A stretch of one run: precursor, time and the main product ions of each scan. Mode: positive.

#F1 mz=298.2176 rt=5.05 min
159.068; 18 | 160.073; 6 | 172.076; 12 | 184.075; 35 | 185.083; 13 | 186.083; 7 | 210.084; 7 | 211.103; 6 | 296.205; 9 | 298.218; 100

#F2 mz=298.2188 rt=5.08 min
159.069; 25 | 168.081; 6 | 172.077; 25 | 173.082; 9 | 184.076; 31 | 185.081; 11 | 186.086; 5 | 198.090; 7 | 296.200; 12 | 298.219; 100

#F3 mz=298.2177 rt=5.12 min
159.067; 53 | 160.074; 9 | 172.078; 32 | 173.083; 7 | 184.074; 26 | 185.083; 21 | 186.092; 9 | 198.094; 6 | 288.803; 4 | 298.218; 100

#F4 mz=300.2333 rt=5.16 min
159.068; 26 | 160.068; 4 | 168.081; 4 | 172.075; 15 | 184.075; 26 | 185.081; 9 | 199.090; 5 | 214.123; 3 | 298.217; 42 | 300.231; 100

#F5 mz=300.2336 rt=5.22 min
159.067; 23 | 160.072; 5 | 172.076; 15 | 173.084; 6 | 184.074; 17 | 185.083; 13 | 186.087; 5 | 198.094; 3 | 298.217; 40 | 300.232; 100

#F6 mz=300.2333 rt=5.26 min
159.067; 22 | 160.070; 4 | 172.075; 12 | 173.083; 3 | 184.076; 16 | 185.079; 6 | 186.086; 4 | 198.093; 4 | 298.217; 28 | 300.233; 100

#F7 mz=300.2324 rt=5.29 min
146.064; 5 | 159.069; 18 | 160.074; 5 | 172.074; 21 | 173.085; 6 | 184.076; 10 | 185.082; 8 | 186.087; 19 | 298.218; 14 | 300.230; 100

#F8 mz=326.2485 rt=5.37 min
159.070; 14 | 172.073; 43 | 173.083; 19 | 184.074; 15 | 190.030; 14 | 198.091; 17 | 199.102; 8 | 200.107; 11 | 324.235; 48 | 326.249; 100

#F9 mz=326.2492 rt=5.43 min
158.061; 11 | 159.065; 13 | 172.075; 35 | 173.078; 8 | 184.076; 19 | 185.079; 8 | 186.087; 9 | 198.089; 15 | 324.232; 30 | 326.247; 100

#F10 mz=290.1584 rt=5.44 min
138.054; 6 | 171.034; 7 | 173.082; 6 | 175.062; 67 | 186.089; 9 | 188.077; 14 | 227.092; 11 | 263.111; 7 | 285.831; 5 | 288.196; 100

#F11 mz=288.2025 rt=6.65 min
159.068; 35 | 174.057; 21 | 175.061; 78 | 176.072; 23 | 184.080; 22 | 185.083; 29 | 186.054; 100 | 188.069; 52 | 272.201; 23 | 286.177; 50

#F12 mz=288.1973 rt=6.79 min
147.061; 22 | 175.062; 24 | 176.065; 10 | 184.075; 16 | 186.055; 43 | 198.084; 8 | 216.104; 10 | 276.140; 8 | 286.186; 48 | 288.195; 100

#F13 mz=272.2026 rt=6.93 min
159.070; 64 | 160.077; 40 | 168.079; 20 | 172.077; 56 | 173.077; 20 | 175.057; 28 | 184.076; 100 | 186.091; 36 | 200.099; 20 | 270.185; 56

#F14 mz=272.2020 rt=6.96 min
146.060; 14 | 159.063; 49 | 162.052; 16 | 172.072; 27 | 175.064; 22 | 184.074; 100 | 185.079; 17 | 198.102; 19 | 200.107; 20 | 270.187; 43

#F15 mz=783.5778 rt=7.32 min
189.022; 5 | 301.138; 16 | 391.280; 53 | 392.283; 10 | 393.295; 80 | 394.298; 19 | 395.294; 5 | 413.264; 100 | 414.267; 36 | 415.276; 7

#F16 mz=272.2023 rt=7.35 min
159.066; 67 | 168.079; 10 | 172.075; 29 | 173.078; 12 | 175.072; 11 | 184.073; 36 | 188.068; 15 | 214.123; 12 | 270.183; 49 | 272.199; 100

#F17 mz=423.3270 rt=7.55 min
149.018; 18 | 150.031; 19 | 156.095; 12 | 203.122; 15 | 216.011; 12 | 227.187; 11 | 391.271; 12 | 392.247; 13 | 407.291; 100 | 421.326; 26

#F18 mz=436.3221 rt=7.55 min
83.083; 30 | 247.239; 31 | 351.224; 29 | 364.273; 30 | 380.255; 100 | 381.262; 36 | 406.264; 30 | 407.293; 29 | 420.284; 47 | 433.347; 33

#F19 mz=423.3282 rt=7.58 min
86.113; 6 | 149.021; 5 | 151.032; 6 | 202.141; 6 | 236.082; 5 | 272.234; 5 | 393.277; 6 | 407.287; 13 | 421.338; 5 | 423.325; 100

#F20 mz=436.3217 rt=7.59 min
95.083; 76 | 97.095; 63 | 229.151; 68 | 246.227; 46 | 247.238; 49 | 252.244; 54 | 351.211; 66 | 380.259; 100 | 383.267; 56 | 420.282; 41

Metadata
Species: Pseudomonas aeruginosa
MS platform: microTOF LC
Sample: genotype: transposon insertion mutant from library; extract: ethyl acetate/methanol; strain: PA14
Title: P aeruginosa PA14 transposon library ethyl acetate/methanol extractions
